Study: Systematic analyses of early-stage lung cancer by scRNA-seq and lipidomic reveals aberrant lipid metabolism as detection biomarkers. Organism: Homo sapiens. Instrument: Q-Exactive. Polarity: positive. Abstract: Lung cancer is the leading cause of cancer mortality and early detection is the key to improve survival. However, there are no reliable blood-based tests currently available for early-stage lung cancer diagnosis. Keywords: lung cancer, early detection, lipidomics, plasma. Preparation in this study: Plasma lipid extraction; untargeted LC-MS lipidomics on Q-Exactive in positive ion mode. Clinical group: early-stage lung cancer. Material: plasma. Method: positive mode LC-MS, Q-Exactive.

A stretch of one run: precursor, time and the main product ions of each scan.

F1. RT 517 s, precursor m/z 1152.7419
<x>86.0972 91.9281 91.9344 163.0393 203.1071 219.0809 219.1018 219.1744 220.1048 259.1698 260.1726 314.8082 493.3432 541.1599 731.4299 967.5129 1080.1859 1152.7440</x>
<abundance>3.2 15.7 11.8 39.5 18.1 2.7 69.9 11.4 4.6 100.0 4.9 2.6 2.7 2.6 2.5 4.5 3.2 18.5</abundance>

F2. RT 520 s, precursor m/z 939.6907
<x>86.0972 91.9309 125.0002 127.1123 184.0741 327.2543 329.1721 349.2347 469.2628 469.3303 470.3340 493.3512 494.3525</x>
<abundance>13.3 10.5 8.3 9.4 57.8 11.3 3.2 8.6 2.1 100.0 19.6 88.2 16.1</abundance>

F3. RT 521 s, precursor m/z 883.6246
<x>86.0972 91.9325 125.0003 184.0740 185.0773 327.2527 413.2677 493.3523 494.3534</x>
<abundance>19.7 3.5 11.0 100.0 5.7 3.2 20.1 16.2 3.7</abundance>

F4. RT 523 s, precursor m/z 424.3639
<x>88.1128 89.1160</x>
<abundance>100.0 3.6</abundance>

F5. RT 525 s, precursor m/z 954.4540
<x>86.0972 91.9281 91.9343 125.0002 184.0739 185.0773 198.0898 539.0162 704.5978 918.4760 954.4534</x>
<abundance>30.7 7.5 7.8 15.1 100.0 3.1 2.5 2.2 2.3 2.7 18.9</abundance>

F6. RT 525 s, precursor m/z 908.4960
<x>86.0973 91.9307 125.0002 184.0739 185.0765 800.5883 908.4940</x>
<abundance>19.1 7.7 11.7 100.0 7.7 2.2 9.7</abundance>

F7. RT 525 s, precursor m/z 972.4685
<x>86.0973 91.9270 91.9332 98.9850 125.0001 184.0739 184.0997 185.0774</x>
<abundance>28.9 5.6 13.8 2.0 12.8 100.0 2.1 4.6</abundance>

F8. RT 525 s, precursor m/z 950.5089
<x>76.0536 86.0970 91.9289 103.8994 108.0877 109.0861 125.0000 155.8541 170.8208 184.0739 185.0772 198.0897 324.3167 508.6772 914.5166 950.5159</x>
<abundance>2.5 22.6 2.8 2.3 2.4 2.5 12.8 2.5 2.6 100.0 3.5 4.8 2.5 2.6 3.4 17.6</abundance>

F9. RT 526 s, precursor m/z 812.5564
<x>60.0816 86.0972 91.9281 91.9344 125.0003 184.0739 185.0777 812.5484</x>
<abundance>3.7 18.2 4.0 2.9 10.1 100.0 2.2 10.0</abundance>

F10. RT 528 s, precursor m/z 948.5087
<x>80.0680 86.0972 91.9282 91.9343 125.0000 184.0738 185.0778 185.7884 198.0901 298.8897 361.7415 574.7115 578.1138 580.8602 773.2497 776.7296 912.5112</x>
<abundance>2.6 24.2 15.9 9.8 13.8 100.0 3.4 3.1 4.9 4.1 3.8 3.4 3.6 3.6 3.4 3.8 4.3</abundance>

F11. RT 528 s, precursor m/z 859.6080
<x>60.0815 86.0973 91.9296 125.0002 178.8304 180.9382 184.0739 197.2495 198.0906 253.1190 334.3650 377.8196 413.2666 414.2721 469.3309 716.4579</x>
<abundance>2.3 23.5 20.6 10.5 2.6 2.6 100.0 3.0 3.4 2.7 3.1 2.9 26.2 3.2 28.3 3.1</abundance>

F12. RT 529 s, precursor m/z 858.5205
<x>73.0328 86.0970 91.9305 93.0997 125.0002 184.0739 198.0897 282.8546 413.2669 415.6562 469.3278 516.5554 538.7352 711.6021 858.5137</x>
<abundance>2.3 23.8 4.3 2.5 14.7 100.0 4.4 3.5 12.6 3.0 9.8 3.0 2.9 3.2 16.9</abundance>

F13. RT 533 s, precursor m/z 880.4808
<x>86.0973 91.9326 125.0002 184.0738 185.0776 880.4797</x>
<abundance>16.6 2.8 8.3 100.0 3.7 11.8</abundance>

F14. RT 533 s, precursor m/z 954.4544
<x>71.0739 86.0971 91.9294 125.0002 184.0739 185.0763 954.4495</x>
<abundance>2.2 28.1 4.8 13.1 100.0 3.5 17.4</abundance>

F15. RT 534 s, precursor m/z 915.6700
<x>78.8774 86.0972 125.0002 184.0738 185.0771 368.3619 469.3297 470.3329</x>
<abundance>2.9 22.5 13.5 100.0 6.0 3.4 91.4 16.3</abundance>

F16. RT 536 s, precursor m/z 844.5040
<x>59.0612 86.0973 91.9327 125.0004 184.0739 844.5049</x>
<abundance>2.3 24.3 2.4 13.3 100.0 13.3</abundance>

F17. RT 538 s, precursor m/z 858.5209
<x>66.9818 86.0971 91.9278 91.9341 125.0002 184.0740 185.0781 198.0886 218.0527 327.8240 332.2578 409.8107 413.2663 469.3287 593.1484 650.4944 836.7175 858.5248</x>
<abundance>2.2 24.4 8.6 11.1 8.3 100.0 2.8 2.5 2.4 2.3 2.6 2.3 14.5 10.9 2.5 2.5 2.6 14.7</abundance>

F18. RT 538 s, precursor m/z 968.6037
<x>86.0970 91.9318 125.0000 184.0737 188.0833 203.1069 259.1696 260.1727</x>
<abundance>4.1 9.7 3.3 18.1 3.7 17.2 100.0 10.9</abundance>

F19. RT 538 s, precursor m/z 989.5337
<x>86.0973 91.9323 104.9918 125.0002 169.9123 184.0739 185.0781 396.7549 516.7533 762.9013 831.5942 953.5533 954.5619</x>
<abundance>26.1 27.2 3.3 7.1 3.0 100.0 5.5 3.6 3.6 3.4 4.1 82.7 42.4</abundance>

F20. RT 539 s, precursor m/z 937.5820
<x>66.8937 83.9468 86.0972 91.9321 111.1521 125.0001 184.0738 219.1741 463.2541 568.5825 937.5852</x>
<abundance>3.2 3.8 24.5 5.8 3.3 13.3 100.0 7.3 4.0 4.0 83.1</abundance>

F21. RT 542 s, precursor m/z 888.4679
<x>86.0972 91.9310 109.9131 125.0004 141.1536 147.0728 184.0739 185.0773 219.1756 346.2590 676.8875 888.4578</x>
<abundance>30.4 3.4 3.5 12.8 2.9 2.8 100.0 3.3 2.6 3.2 3.0 18.7</abundance>

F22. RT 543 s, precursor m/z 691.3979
<x>59.0612 91.9306 96.9241 114.0924 165.8730 226.1272 250.1243 301.1425 348.0114 393.0939 413.2679 691.3990</x>
<abundance>6.9 43.0 4.3 4.1 4.3 4.7 4.4 9.9 5.0 5.2 37.0 100.0</abundance>

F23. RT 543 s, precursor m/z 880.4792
<x>86.0971 91.9318 125.0001 184.0739 314.3196 315.1603 430.9936 511.7243 835.6234 837.6724 880.4875</x>
<abundance>20.0 4.9 9.9 100.0 2.2 2.5 2.2 2.4 2.5 2.8 19.2</abundance>

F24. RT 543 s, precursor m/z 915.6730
<x>86.0974 91.9314 98.0064 116.9547 125.0000 164.9201 184.0738 203.1062 259.1700 260.1720 262.8685 357.9689 368.7168 469.3288 470.3329 644.2180 860.0784</x>
<abundance>20.0 13.5 2.7 2.3 10.2 2.8 100.0 3.8 48.7 5.5 2.6 2.4 2.9 79.0 14.5 2.4 3.0</abundance>

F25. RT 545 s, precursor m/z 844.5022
<x>60.0816 86.0972 91.9276 91.9338 125.0002 184.0738 844.5003</x>
<abundance>2.6 21.3 3.1 5.4 10.5 100.0 12.2</abundance>

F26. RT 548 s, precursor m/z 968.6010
<x>69.9539 86.0968 91.9280 91.9343 125.0000 167.9657 184.0740 185.0777 203.1072 210.0655 231.1408 259.1696 260.1731 379.3773</x>
<abundance>2.1 9.5 11.4 9.3 2.4 2.6 43.7 2.7 15.8 2.4 2.6 100.0 15.4 2.4</abundance>

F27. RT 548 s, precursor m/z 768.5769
<x>59.0612 74.0973 91.9276 91.9339 116.0822 116.1439 184.0736 191.1240 329.7560 397.2398 417.9328 537.0206 672.6091 763.2675</x>
<abundance>3.0 4.1 6.6 11.4 13.2 100.0 12.6 2.0 2.6 2.2 2.3 2.2 2.7 2.8</abundance>

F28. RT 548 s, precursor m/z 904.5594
<x>86.0972 124.9998 184.0738 687.8403</x>
<abundance>22.3 11.7 100.0 2.2</abundance>

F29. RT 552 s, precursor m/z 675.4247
<x>55.9437 59.0613 75.0475 91.9291 176.1266 184.0727 675.4251</x>
<abundance>1.8 3.6 2.5 11.5 2.5 2.6 100.0</abundance>

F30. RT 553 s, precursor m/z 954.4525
<x>86.0972 91.9294 125.0002 184.0738 185.0770 198.0892 918.4753 954.4542</x>
<abundance>24.7 11.1 12.2 100.0 4.9 5.1 2.9 19.9</abundance>

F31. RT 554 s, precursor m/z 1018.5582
<x>86.0970 91.9304 124.9999 184.0739 188.0834 203.1070 259.1696 260.1719 629.2540</x>
<abundance>8.3 7.6 4.7 31.4 4.0 18.6 100.0 8.5 2.1</abundance>

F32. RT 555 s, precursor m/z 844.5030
<x>60.0816 86.0972 91.9318 125.0001 184.0740 844.5021</x>
<abundance>2.5 17.5 7.4 11.1 100.0 11.8</abundance>

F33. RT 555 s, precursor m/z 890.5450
<x>86.0972 125.0006 184.0739 185.0777 198.0887</x>
<abundance>21.5 12.2 100.0 4.8 2.3</abundance>

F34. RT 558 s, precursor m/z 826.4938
<x>59.0609 60.0815 73.0292 86.0974 87.0211 91.9289 91.9350 125.0002 145.1669 152.0879 184.0739 198.0891 204.7916 316.0869 770.8891 826.4931</x>
<abundance>2.7 2.2 2.9 17.0 2.7 13.0 5.1 13.0 2.4 2.5 100.0 2.4 2.8 2.6 3.0 5.6</abundance>

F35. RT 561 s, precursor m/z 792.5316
<x>59.0613 60.0816 86.0973 125.0002 184.0738 185.0788 756.5533 792.5261</x>
<abundance>3.1 2.9 16.8 10.8 100.0 2.3 8.9 8.4</abundance>

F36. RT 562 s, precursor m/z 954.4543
<x>71.0737 86.0972 91.9297 125.0006 184.0739 185.0776 198.0901 675.5421 918.4606 954.4500</x>
<abundance>2.7 32.4 8.7 13.6 100.0 6.7 2.6 2.1 2.2 25.8</abundance>

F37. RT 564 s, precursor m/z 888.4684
<x>86.0972 91.9298 125.0006 184.0738 185.0766 843.7799 888.4659</x>
<abundance>25.7 2.8 13.1 100.0 5.7 2.0 18.8</abundance>

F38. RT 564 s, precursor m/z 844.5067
<x>59.0612 60.0816 86.0972 91.9277 91.9339 125.0004 184.0738 503.1558 504.1609 505.1733 844.4948</x>
<abundance>2.3 2.5 17.4 3.1 5.6 10.2 100.0 6.2 2.2 7.7 8.8</abundance>

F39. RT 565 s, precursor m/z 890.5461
<x>86.0972 91.9301 125.0002 184.0739 185.0773 890.5443</x>
<abundance>22.2 2.9 10.9 100.0 5.7 8.7</abundance>

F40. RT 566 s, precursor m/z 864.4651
<x>60.0815 86.0973 91.9300 125.0004 171.0858 184.0738 185.0769 305.1793 462.0799 653.2325 864.4664</x>
<abundance>3.3 32.9 19.5 15.0 2.3 100.0 4.0 2.2 2.7 2.3 14.9</abundance>

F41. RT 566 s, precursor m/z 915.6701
<x>86.0973 91.9313 125.0002 184.0739 270.9664 329.1747 469.3301 470.3346</x>
<abundance>19.6 20.5 10.4 100.0 2.0 2.7 56.2 10.7</abundance>

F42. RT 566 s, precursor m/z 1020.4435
<x>71.0736 86.0973 91.9316 104.1076 125.0002 184.0739 185.0784 198.0900 242.0209 293.3658 310.2118 792.9601 860.7066 864.6185 917.0446 984.5070 1020.4404</x>
<abundance>3.2 34.6 17.6 3.4 18.4 100.0 3.6 6.1 3.0 3.0 3.0 4.1 4.0 3.2 3.5 4.0 31.8</abundance>

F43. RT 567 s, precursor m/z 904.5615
<x>86.0971 91.9327 125.0000 184.0738 198.0894 904.5643</x>
<abundance>19.3 4.0 10.9 100.0 5.5 11.0</abundance>

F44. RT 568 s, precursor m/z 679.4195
<x>59.0612 91.9314 100.9123 498.3345 575.8018 679.4202</x>
<abundance>17.4 36.8 4.0 4.9 4.3 100.0</abundance>

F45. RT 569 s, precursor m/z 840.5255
<x>59.0611 76.8825 86.0971 91.9294 125.0002 146.0500 184.0737 211.8996 341.3052 470.6512</x>
<abundance>3.0 2.6 23.9 17.5 14.0 2.7 100.0 2.5 24.5 2.9</abundance>

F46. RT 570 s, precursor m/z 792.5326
<x>60.0816 86.0972 125.0003 184.0739 756.5577 792.5327</x>
<abundance>3.7 23.5 11.9 100.0 5.7 15.2</abundance>

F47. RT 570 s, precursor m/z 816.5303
<x>60.0815 86.0972 125.0003 184.0738 185.0771 780.5507 816.5297</x>
<abundance>4.4 24.1 12.7 100.0 7.1 3.9 10.7</abundance>

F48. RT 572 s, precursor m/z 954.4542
<x>86.0973 91.9284 91.9340 105.9655 125.0002 142.1070 184.0739 185.0775 198.0897 469.3298 507.3670 954.4478</x>
<abundance>24.4 4.4 4.7 2.4 12.1 2.3 100.0 9.0 4.7 4.5 4.8 21.3</abundance>

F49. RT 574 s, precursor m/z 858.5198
<x>60.0816 86.0972 91.9316 125.0001 184.0737 198.0894 413.2672 469.3305 858.5171</x>
<abundance>3.4 23.4 4.3 9.5 100.0 4.8 4.0 4.0 20.1</abundance>

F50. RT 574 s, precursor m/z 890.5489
<x>86.0972 91.9313 125.0003 184.0738 185.0775 890.5479</x>
<abundance>24.6 5.1 12.9 100.0 3.8 9.0</abundance>

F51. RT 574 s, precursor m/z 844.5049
<x>60.0815 86.0972 125.0006 184.0739 185.0773 844.4999</x>
<abundance>4.5 19.0 7.4 100.0 2.2 11.5</abundance>

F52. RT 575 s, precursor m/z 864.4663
<x>60.0816 64.9715 71.0736 86.0972 91.9290 91.9352 105.9913 115.0768 125.0001 172.0920 183.8484 184.0737 185.0775 397.3822 628.4322 864.4622</x>
<abundance>4.2 2.2 2.2 29.1 14.2 4.3 2.4 2.5 13.2 2.2 2.3 100.0 8.8 2.4 2.4 14.7</abundance>

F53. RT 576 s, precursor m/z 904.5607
<x>86.0973 91.9321 125.0000 184.0738 198.0895 782.6036 904.5729</x>
<abundance>23.1 12.3 10.9 100.0 8.2 2.0 11.1</abundance>

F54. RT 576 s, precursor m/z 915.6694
<x>86.0972 91.9309 106.0319 125.0002 140.9249 184.0739 185.0764 469.3303 470.3328 519.8132 592.4254 692.8791 731.4659 796.7465 857.6278</x>
<abundance>29.2 25.8 3.5 16.8 3.6 100.0 4.1 96.8 15.2 3.3 3.2 3.8 3.4 4.0 4.0</abundance>

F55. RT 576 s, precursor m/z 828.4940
<x>59.0611 86.0971 91.9292 91.9343 125.0000 139.0161 184.0739 185.0780 198.0896 280.1476 648.4435 654.4291 749.1298 828.4850</x>
<abundance>2.7 22.4 4.3 2.6 10.3 2.7 100.0 4.7 12.2 2.4 2.6 2.1 2.4 3.3</abundance>

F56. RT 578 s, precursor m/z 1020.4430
<x>86.0972 90.8590 125.0002 184.0739 198.0888 221.1113 607.6836 760.4677 1020.4410</x>
<abundance>43.7 2.8 13.4 100.0 5.6 3.1 4.5 3.6 46.3</abundance>

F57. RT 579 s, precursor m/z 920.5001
<x>86.0973 91.9327 125.0003 184.0739 185.0772 198.0899 231.0129 237.8311 267.1561 275.3275 296.0967 617.1606 920.5054</x>
<abundance>23.2 2.9 13.2 100.0 3.6 2.5 2.1 2.1 2.3 2.1 2.1 2.5 4.2</abundance>

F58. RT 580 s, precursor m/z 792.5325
<x>59.0611 60.0817 86.0972 91.9299 125.0000 184.0739 185.0766 666.1731 756.5277 792.5297</x>
<abundance>3.0 3.2 25.5 8.2 9.8 100.0 2.3 2.1 2.1 20.8</abundance>

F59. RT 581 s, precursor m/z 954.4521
<x>86.0972 91.9324 125.0002 184.0738 185.0774 198.0900 249.9810 492.3252 516.7247 535.4388 909.6544 954.4525</x>
<abundance>20.6 3.1 14.0 100.0 3.3 3.1 2.2 2.4 2.4 2.9 2.3 16.6</abundance>

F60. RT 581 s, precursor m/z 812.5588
<x>60.0817 86.0972 125.0003 184.0739 185.0773 812.5580</x>
<abundance>3.3 17.2 10.2 100.0 3.9 10.4</abundance>

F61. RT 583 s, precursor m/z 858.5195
<x>60.0818 71.0737 86.0972 91.9321 125.0002 139.0157 184.0739 185.0776 198.0897 413.2702 469.3289 858.5189</x>
<abundance>3.9 2.3 24.7 2.8 11.8 2.7 100.0 3.3 10.1 3.2 2.9 18.6</abundance>

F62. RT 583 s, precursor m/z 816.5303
<x>60.0815 86.0972 91.9305 125.0004 184.0738 185.0773 816.5301</x>
<abundance>4.7 22.4 3.3 9.8 100.0 8.5 15.8</abundance>

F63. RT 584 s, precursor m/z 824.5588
<x>60.0816 86.0972 91.9300 125.0003 184.0738 185.0765 756.5561 757.5572 788.5771</x>
<abundance>3.9 16.5 6.2 10.4 100.0 3.0 8.1 2.8 4.6</abundance>

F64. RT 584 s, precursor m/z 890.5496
<x>71.0736 86.0972 91.9306 125.0003 184.0739 185.0774 890.5526</x>
<abundance>2.7 22.3 6.1 10.4 100.0 3.2 11.2</abundance>

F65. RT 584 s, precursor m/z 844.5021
<x>60.0816 86.0972 91.9326 125.0004 184.0739 185.0775 844.4974</x>
<abundance>2.6 20.9 2.3 12.5 100.0 2.4 8.2</abundance>

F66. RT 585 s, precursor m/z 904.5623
<x>86.0972 91.9308 125.0002 184.0738 185.0775 198.0889 904.5715</x>
<abundance>20.8 11.0 10.8 100.0 4.8 10.8 13.5</abundance>

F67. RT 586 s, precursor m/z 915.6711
<x>86.0972 90.9775 91.9332 125.0002 184.0739 271.0526 329.1734 378.4348 415.6646 440.7411 469.3304 469.3936 470.3360 740.6069</x>
<abundance>17.7 2.5 16.4 5.4 76.0 3.0 2.5 2.2 2.6 3.0 100.0 2.7 19.7 3.2</abundance>

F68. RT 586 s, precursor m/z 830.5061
<x>59.9750 60.0816 75.0366 86.0971 91.9293 125.0002 139.0160 149.9440 184.0739 185.0767 198.0893 543.8793 626.8216</x>
<abundance>2.0 2.5 2.4 28.0 14.2 10.1 3.0 2.3 100.0 11.2 13.4 2.9 3.0</abundance>

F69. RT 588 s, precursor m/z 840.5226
<x>60.0816 86.0972 91.9269 91.9331 125.0004 184.0738 185.0773 198.0895 341.3050 840.5347</x>
<abundance>4.8 25.4 3.0 9.9 12.2 100.0 3.1 5.8 5.6 12.4</abundance>

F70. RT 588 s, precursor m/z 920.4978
<x>86.0970 91.9316 102.9375 125.0002 144.1754 184.0738 185.0791 198.0889 876.4528</x>
<abundance>21.3 3.6 2.1 11.5 2.1 100.0 2.3 2.8 2.1</abundance>

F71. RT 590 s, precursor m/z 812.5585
<x>60.0817 86.0972 104.1075 125.0002 184.0738 185.0770 812.5562</x>
<abundance>3.7 17.0 2.5 9.8 100.0 3.5 11.1</abundance>

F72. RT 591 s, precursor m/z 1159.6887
<x>91.9310 94.0675 128.8560 159.0224 214.0033 245.8640 254.7186 357.3196 429.9688 461.6560 543.6649 1159.6881</x>
<abundance>14.5 2.4 3.5 2.9 2.6 2.8 2.8 2.9 3.1 3.5 3.2 100.0</abundance>

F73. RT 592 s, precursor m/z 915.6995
<x>86.0972 91.9327 184.0738 329.1725 469.3213 470.3245</x>
<abundance>8.1 11.0 26.1 2.2 100.0 20.0</abundance>

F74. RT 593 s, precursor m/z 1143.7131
<x>91.9293 91.9346 127.0734 127.0809 163.1121 193.2229 203.1447 219.1752 286.3323 324.9403 472.3674 480.5328 625.4103 941.7930 959.5405 1068.8098 1089.0847 1143.7113</x>
<abundance>2.5 1.5 1.8 2.9 3.8 1.7 2.5 26.4 1.8 2.1 1.7 1.8 2.0 1.9 1.8 2.0 1.7 100.0</abundance>
